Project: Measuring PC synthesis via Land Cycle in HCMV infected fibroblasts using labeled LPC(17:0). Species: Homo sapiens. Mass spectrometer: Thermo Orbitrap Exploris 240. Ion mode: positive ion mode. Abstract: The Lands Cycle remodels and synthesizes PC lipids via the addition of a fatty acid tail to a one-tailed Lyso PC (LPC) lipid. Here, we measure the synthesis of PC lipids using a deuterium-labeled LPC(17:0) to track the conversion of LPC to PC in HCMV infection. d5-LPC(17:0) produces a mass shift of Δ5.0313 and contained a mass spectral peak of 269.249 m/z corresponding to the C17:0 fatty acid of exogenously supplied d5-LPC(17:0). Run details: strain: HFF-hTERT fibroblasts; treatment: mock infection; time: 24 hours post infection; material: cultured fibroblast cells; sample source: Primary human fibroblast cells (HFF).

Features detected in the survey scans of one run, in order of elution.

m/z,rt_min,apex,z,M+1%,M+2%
884.805,12.53,1.4e5,1,69,-
791.609,12.53,1.0e5,-,-,-
968.899,12.53,8.3e4,1,79,-
551.503,12.53,7.0e4,-,-,-
725.699,12.53,6.7e4,-,-,-
766.743,12.54,7.2e5,1,69,19
894.847,12.54,6.5e5,1,67,23
873.729,12.54,2.7e5,1,83,-
908.863,12.54,2.6e5,1,75,-
934.821,12.54,5.6e4,-,-,-
949.761,12.56,1.6e5,1,77,-
969.772,12.56,1.6e5,-,-,-
973.724,12.56,9.0e4,1,64,-
412.188,12.56,6.7e4,-,-,-
302.305,12.56,5.6e4,-,-,-
429.240,12.56,5.6e4,-,-,-
978.847,12.57,6.9e5,-,-,-
998.910,12.57,3.8e5,1,79,-
1001.929,12.57,2.4e5,-,-,-
944.899,12.57,6.5e4,-,-,-
720.410,12.57,6.3e4,-,-,-
580.538,12.57,5.6e4,-,-,-
916.831,12.58,6.9e5,1,63,19
790.743,12.58,6.0e5,1,58,-
741.594,12.58,5.7e5,1,48,14
762.711,12.58,5.6e5,1,55,-
970.878,12.58,2.8e5,-,-,-
747.675,12.58,2.2e5,-,-,-
802.743,12.58,1.7e5,1,60,-
1424.300,12.58,1.7e5,-,-,-
776.727,12.58,1.7e5,-,-,-
967.850,12.58,1.6e5,-,-,-
1428.252,12.58,1.4e5,1,92,-
240.269,12.58,1.1e5,-,-,-
793.607,12.58,9.6e4,-,-,-
734.680,12.58,6.7e4,-,-,-
703.638,12.58,6.5e4,-,-,-
1402.212,12.58,6.4e4,-,-,-
1016.863,12.58,5.7e4,-,-,-
921.787,12.60,2.0e5,1,47,-
910.820,12.60,1.8e5,1,83,-
777.730,12.60,1.4e5,-,-,-
1587.407,12.60,1.3e5,-,-,-
994.915,12.60,1.1e5,1,81,-
1028.863,12.60,1.1e5,1,79,44
860.805,12.60,9.8e4,1,65,-
441.298,12.60,6.8e4,-,-,-
968.748,12.61,1.1e5,-,-,-
915.776,12.61,7.2e4,-,-,-
1274.050,12.61,6.0e4,-,-,-
966.847,12.62,2.0e5,-,-,-
951.759,12.62,1.8e5,1,72,-
577.519,12.62,1.7e5,1,42,-
1050.940,12.62,1.0e5,-,-,-
934.842,12.62,8.4e4,-,-,-
941.730,12.62,8.1e4,-,-,-
648.525,12.64,8.9e4,-,-,-
708.665,12.65,2.3e5,1,51,-
713.620,12.65,1.9e5,1,64,-
792.759,12.67,1.7e5,1,71,-
996.893,12.67,1.2e5,1,66,-
975.777,12.67,1.0e5,1,67,-
822.754,12.67,5.8e4,-,-,-
959.803,12.68,4.6e5,1,70,28
1024.925,12.68,2.1e5,1,79,-
879.741,12.68,1.1e5,-,-,-
431.243,12.68,8.2e4,-,-,-
1536.387,12.68,7.0e4,-,-,-
1367.130,12.68,6.6e4,-,-,-
830.774,12.69,6.0e5,1,63,19
925.760,12.69,5.4e5,1,71,26
751.635,12.69,4.9e5,1,59,17
1562.404,12.69,3.1e5,1,89,53
605.550,12.69,1.5e5,1,41,-
1088.957,12.69,1.5e5,-,-,-
1319.128,12.69,1.3e5,1,78,-
977.774,12.69,1.3e5,1,72,-
788.727,12.69,1.3e5,-,-,-
1009.818,12.69,9.1e4,1,61,-
767.609,12.69,8.9e4,-,-,-
1040.842,12.69,8.6e4,1,92,-
816.759,12.69,8.4e4,-,-,-
944.267,12.69,8.1e4,-,-,-
817.762,12.69,7.4e4,-,-,-
467.221,12.69,7.3e4,-,-,-
1055.882,12.69,6.3e4,-,-,-
740.727,12.71,5.5e5,1,70,-
691.578,12.71,4.4e5,1,63,-
712.696,12.71,4.3e5,1,70,-
1407.359,12.71,2.8e5,1,115,63
1306.239,12.71,2.7e5,-,-,-
908.877,12.71,1.9e5,-,-,-
1980.836,12.71,1.7e5,1,176,-
1065.881,12.71,1.6e5,1,55,-
726.711,12.71,1.3e5,-,-,-
1404.253,12.71,1.1e5,-,-,-
743.592,12.71,1.1e5,-,-,-
603.534,12.71,1.0e5,-,-,-
1344.195,12.71,9.7e4,1,115,-
834.789,12.71,9.6e4,-,-,-
994.765,12.71,9.1e4,1,62,-
937.913,12.71,7.0e4,-,-,-
684.665,12.71,6.9e4,-,-,-
426.342,12.71,6.0e4,-,-,-
1004.863,12.72,3.9e5,1,68,-
810.790,12.72,1.5e5,-,-,-
243.211,12.72,8.0e4,-,-,-
490.316,12.72,5.8e4,-,-,-
617.466,12.72,5.8e4,-,-,-
866.816,12.73,5.2e5,1,59,23
1349.281,12.73,3.4e5,1,112,45
951.913,12.73,1.8e5,-,-,-
992.863,12.73,1.1e5,1,57,-
894.883,12.73,1.1e5,-,-,-
1089.961,12.73,8.8e4,-,-,-
648.462,12.73,8.2e4,-,-,-
415.211,12.73,7.2e4,-,-,-
1370.150,12.73,5.7e4,-,-,-
1354.237,12.75,4.8e5,1,100,61
871.771,12.75,7.7e4,-,-,-
573.440,12.76,6.4e4,-,-,-
1375.297,12.78,6.9e5,1,93,54
738.712,12.78,6.5e5,1,44,-
717.594,12.78,5.8e5,1,53,-
1000.925,12.78,4.2e5,-,-,-
723.675,12.78,2.8e5,-,-,-
752.727,12.78,2.1e5,1,55,-
778.743,12.78,1.7e5,1,76,-
769.607,12.78,1.3e5,-,-,-
786.598,12.78,1.2e5,-,-,-
1030.879,12.78,1.1e5,1,73,-
710.680,12.78,1.1e5,-,-,-
935.802,12.79,6.2e5,1,67,21
836.805,12.79,4.9e5,1,63,18
972.894,12.79,3.6e5,-,-,-
920.899,12.79,3.5e5,1,65,26
1026.941,12.79,3.5e5,1,86,-
841.761,12.79,2.3e5,1,60,-
947.802,12.79,1.7e5,1,73,-
951.777,12.79,1.5e5,-,-,-
860.805,12.79,1.4e5,1,42,-
1091.897,12.79,1.1e5,1,64,-
944.898,12.79,8.8e4,1,74,-
835.237,12.79,5.7e4,-,-,-
734.680,12.80,3.4e5,1,65,17
818.774,12.80,2.3e5,1,67,30
739.636,12.80,2.1e5,1,59,-
966.826,12.80,1.2e5,-,-,-
906.883,12.80,8.5e4,-,-,-
1016.842,12.80,7.7e4,-,-,-
904.743,12.80,7.4e4,-,-,-
1051.945,12.80,7.1e4,-,-,-
970.784,12.80,5.6e4,-,-,-
897.787,12.82,2.0e5,-,-,-
910.820,12.82,1.7e5,1,63,-
985.818,12.82,1.7e5,1,70,-
884.805,12.82,1.0e5,-,-,-
968.899,12.82,7.3e4,-,-,-
209.201,12.82,5.7e4,-,-,-
772.696,12.83,7.1e5,1,62,17
976.926,12.83,5.8e5,1,63,27
856.789,12.83,4.6e5,1,59,20
1064.957,12.83,3.5e5,1,81,-
777.651,12.83,3.5e5,1,61,-
973.898,12.83,2.0e5,-,-,-
994.914,12.83,9.9e4,1,69,-
952.780,12.83,8.7e4,-,-,-
793.625,12.83,8.1e4,-,-,-
814.743,12.83,5.5e4,-,-,-
946.915,12.84,3.7e5,1,61,17
1345.147,12.84,2.4e5,-,-,-
1052.957,12.84,1.5e5,1,65,-
1429.239,12.84,9.6e4,1,85,-
932.897,12.84,8.6e4,-,-,-
1042.857,12.84,8.5e4,1,99,-
968.863,12.86,2.2e5,1,89,-
867.776,12.86,1.7e5,1,72,-
689.620,12.86,1.5e5,1,57,-
768.759,12.86,7.5e4,-,-,-
862.821,12.87,3.8e5,1,63,19
1350.102,12.87,6.4e4,1,89,-
981.277,12.88,9.8e4,2,114,-
980.277,12.88,7.5e4,-,-,-
886.821,12.88,6.3e4,-,-,-
1020.931,12.88,5.7e4,1,68,-
918.847,12.90,5.9e5,1,64,-
743.610,12.90,2.0e5,1,47,-
792.758,12.90,1.6e5,1,63,-
764.727,12.90,1.6e5,1,45,-
923.802,12.90,1.3e5,1,60,-
936.836,12.90,8.5e4,1,67,-
1002.942,12.91,3.1e5,1,78,25
1006.878,12.91,2.8e5,1,81,-
1346.150,12.91,2.2e5,-,-,-
677.620,12.91,9.1e4,-,-,-
992.842,12.91,7.3e4,1,54,-
942.826,12.91,5.9e4,1,68,-
912.837,12.93,9.7e4,1,58,-
1011.834,12.93,8.4e4,1,70,-
917.792,12.93,6.5e4,-,-,-
1090.973,12.94,1.3e5,1,88,37
963.825,12.94,1.1e5,-,-,-
996.930,12.94,6.7e4,1,78,-
950.910,12.95,5.1e5,1,69,24
922.879,12.95,3.3e5,1,66,-
901.761,12.95,2.2e5,1,54,-
936.894,12.95,1.7e5,1,55,-
798.711,12.95,1.4e5,1,51,-
998.910,12.95,1.2e5,1,82,-
579.535,12.97,6.4e4,-,-,-
972.930,12.97,5.7e4,-,-,-
961.818,12.98,4.0e5,1,83,-
977.792,12.98,1.0e5,-,-,-
978.796,12.98,1.0e5,-,-,-
888.837,12.98,9.6e4,1,67,-
973.934,12.98,5.9e4,-,-,-
626.233,12.98,5.6e4,-,-,-
715.636,12.99,2.9e5,1,67,-
1352.116,12.99,5.7e4,1,73,-
944.863,13.01,3.3e5,1,64,-
710.680,13.01,2.6e5,1,48,-
794.774,13.01,2.3e5,1,60,-
1028.957,13.01,1.5e5,-,-,-
1431.253,13.01,9.2e4,1,78,-
966.848,13.01,5.9e4,-,-,-
948.894,13.02,5.4e5,1,56,-
1066.973,13.02,3.3e5,1,105,-
927.776,13.02,2.5e5,1,79,21
775.706,13.02,2.1e5,1,66,-
1347.159,13.02,2.0e5,1,82,40
988.837,13.02,1.3e5,1,37,-
938.851,13.02,1.1e5,1,52,-
949.819,13.02,7.1e4,-,-,-
605.550,13.02,6.3e4,-,-,-
1024.926,13.02,6.3e4,-,-,-
818.774,13.04,5.3e5,1,54,18
769.625,13.04,4.3e5,1,57,12
790.743,13.04,4.0e5,1,49,17
830.774,13.04,1.2e5,-,-,-
804.758,13.04,1.2e5,1,77,-
995.882,13.04,7.5e4,-,-,-
994.878,13.05,6.9e4,-,-,-
663.611,13.05,6.4e4,-,-,-
299.062,13.05,6.0e4,-,-,-
987.834,13.06,1.7e5,-,-,-
1017.787,13.06,9.7e4,2,119,-
937.818,13.09,5.7e5,1,69,23
736.696,13.09,1.2e5,1,64,-
741.652,13.09,6.3e4,-,-,-
1002.941,13.10,3.0e5,1,71,-
974.910,13.10,2.0e5,1,71,-
953.792,13.10,1.2e5,1,78,-
1018.857,13.10,7.4e4,1,91,-
742.655,13.10,6.2e4,-,-,-
820.790,13.10,6.1e4,-,-,-
918.826,13.12,6.5e4,-,-,-
821.793,13.12,5.9e4,-,-,-
968.842,13.13,2.7e5,1,88,28
922.915,13.13,1.9e5,1,70,-
838.821,13.13,1.8e5,1,57,-
858.805,13.15,4.7e5,1,59,25
970.878,13.15,2.4e5,1,66,-
1032.894,13.15,1.6e5,1,74,-
1052.936,13.15,1.6e5,1,64,-
894.847,13.15,1.5e5,1,63,-
1054.972,13.15,1.2e5,1,63,-
1029.960,13.15,1.2e5,-,-,-
843.776,13.15,9.7e4,-,-,-
1116.988,13.15,9.4e4,1,59,-
816.758,13.15,8.9e4,-,-,-
979.945,13.15,7.0e4,-,-,-
973.798,13.15,6.1e4,1,94,-
998.946,13.15,5.9e4,1,86,-
774.711,13.16,6.2e5,1,56,-
779.667,13.16,3.0e5,1,61,19
914.852,13.16,1.1e5,1,53,-
795.641,13.16,7.7e4,1,60,-
868.810,13.16,6.6e4,-,-,-
1042.972,13.19,5.5e5,1,79,27
703.636,13.19,5.3e5,1,60,16
963.834,13.19,2.7e5,1,72,26
782.774,13.19,2.7e5,1,61,-
1009.898,13.19,2.2e5,-,-,-
698.680,13.19,1.8e5,1,47,-
1013.849,13.19,9.0e4,1,61,-
1000.925,13.19,7.7e4,1,79,-
979.808,13.19,7.4e4,1,62,-
1064.936,13.19,6.0e4,1,86,-
994.857,13.20,7.5e5,1,71,31
864.837,13.20,3.5e5,1,62,20
1078.952,13.20,3.2e5,1,99,-
920.863,13.20,1.9e5,1,65,23
999.813,13.20,1.7e5,1,76,-
888.836,13.20,6.2e4,-,-,-
948.930,13.21,2.7e5,1,72,26
869.792,13.21,1.7e5,1,54,-
1004.957,13.21,1.1e5,1,55,-
934.914,13.21,7.4e4,-,-,-
894.826,13.23,2.8e5,1,67,24
1008.894,13.23,2.6e5,-,-,-
978.920,13.23,1.4e5,1,66,-
996.894,13.23,7.2e4,1,86,-
794.774,13.24,3.1e5,1,64,-
745.625,13.24,2.7e5,1,55,-
766.743,13.24,2.1e5,1,61,-
762.711,13.24,1.8e5,1,45,-
1092.988,13.24,1.4e5,1,90,36
846.805,13.24,1.1e5,1,62,-
1436.315,13.24,1.1e5,1,128,63
751.706,13.24,9.9e4,-,-,-
780.758,13.24,8.5e4,-,-,-
1054.796,13.24,7.6e4,2,196,-
806.774,13.24,7.5e4,-,-,-
768.671,13.24,6.6e4,1,66,-
1373.178,13.25,2.2e5,1,98,98
944.842,13.25,1.5e5,1,75,-
834.826,13.25,1.4e5,1,67,-
1119.004,13.25,1.2e5,1,65,-
1028.936,13.25,9.5e4,1,65,-
800.727,13.25,9.3e4,1,71,-
1457.272,13.25,8.8e4,1,106,90
1020.873,13.25,8.1e4,1,80,-
767.667,13.25,7.8e4,-,-,-
1378.133,13.25,6.9e4,1,89,-
946.879,13.27,2.4e5,1,73,-
1030.973,13.27,1.6e5,1,62,-
890.852,13.27,1.2e5,1,71,-
974.946,13.27,1.1e5,1,81,-
1034.910,13.28,2.1e5,1,64,32
546.360,13.30,6.6e4,-,-,-
970.857,13.31,5.8e5,1,64,25
920.842,13.31,4.5e5,1,64,23
1054.951,13.31,2.8e5,1,72,34
1004.936,13.31,2.0e5,1,82,34
925.797,13.31,1.0e5,1,64,-
975.813,13.31,1.0e5,1,62,-
258.270,13.31,8.1e4,-,-,-
1460.289,13.31,5.9e4,-,-,-
1068.989,13.32,3.6e5,1,93,30
1376.196,13.32,1.6e5,-,-,-
989.850,13.32,1.6e5,1,82,27
820.790,13.34,1.5e5,1,67,-
792.758,13.34,1.2e5,1,56,-
996.873,13.35,4.1e5,1,74,26
913.818,13.35,3.9e5,1,71,21
978.941,13.35,2.6e5,1,65,-
1080.968,13.35,2.0e5,1,74,35
950.910,13.35,1.5e5,1,70,-
771.641,13.35,1.2e5,1,66,-
929.792,13.35,9.1e4,-,-,-
1001.828,13.35,8.6e4,1,78,-
965.929,13.35,6.8e4,-,-,-
777.722,13.35,6.0e4,-,-,-
972.894,13.36,2.1e5,1,62,-
1377.201,13.36,7.7e4,-,-,-
1380.146,13.36,7.3e4,1,67,-
946.858,13.38,2.2e5,1,72,24
951.813,13.38,5.6e4,1,84,-
826.743,13.39,9.3e4,-,-,-
910.836,13.39,7.1e4,-,-,-
939.834,13.41,2.6e5,1,67,-
1030.951,13.41,1.1e5,1,84,-
976.926,13.41,1.1e5,1,70,-
1091.806,13.41,8.1e4,2,120,-
1060.925,13.41,6.0e4,1,71,-
1018.972,13.42,7.0e5,1,70,26
1010.910,13.42,2.7e5,1,83,-
1004.957,13.42,1.7e5,1,54,-
1095.004,13.42,1.6e5,1,78,-
908.842,13.42,7.3e4,-,-,-
1015.865,13.42,6.8e4,1,72,-
743.667,13.45,2.4e5,1,40,-
822.805,13.45,1.5e5,1,78,-
369.351,13.46,4.2e5,-,-,-
965.849,13.46,3.7e5,1,66,-
1030.973,13.46,2.3e5,1,66,-
797.656,13.46,2.2e5,1,63,-
738.712,13.46,2.0e5,1,65,-
1002.941,13.46,1.6e5,1,65,-
1022.889,13.46,8.6e4,1,86,-
1017.960,13.46,7.3e4,-,-,-
858.805,13.46,5.7e4,-,-,-
846.805,13.47,2.1e5,1,74,-
818.774,13.47,1.6e5,1,58,-
1034.910,13.47,1.4e5,-,-,-
803.738,13.47,1.2e5,1,68,-
998.909,13.47,9.1e4,-,-,-
934.857,13.47,8.6e4,1,90,-
981.823,13.47,7.9e4,1,73,-
999.913,13.53,5.7e4,-,-,-
991.865,13.54,2.3e5,1,75,26
1056.989,13.54,1.1e5,1,85,42
866.852,13.54,1.0e5,1,60,-
950.946,13.54,9.5e4,1,79,-
764.727,13.54,7.9e4,1,61,-
1028.957,13.54,7.2e4,1,84,-
922.878,13.54,6.5e4,1,73,-
1007.839,13.54,6.4e4,1,74,-
1485.303,13.54,5.9e4,1,115,-
1071.004,13.56,5.4e5,1,80,32
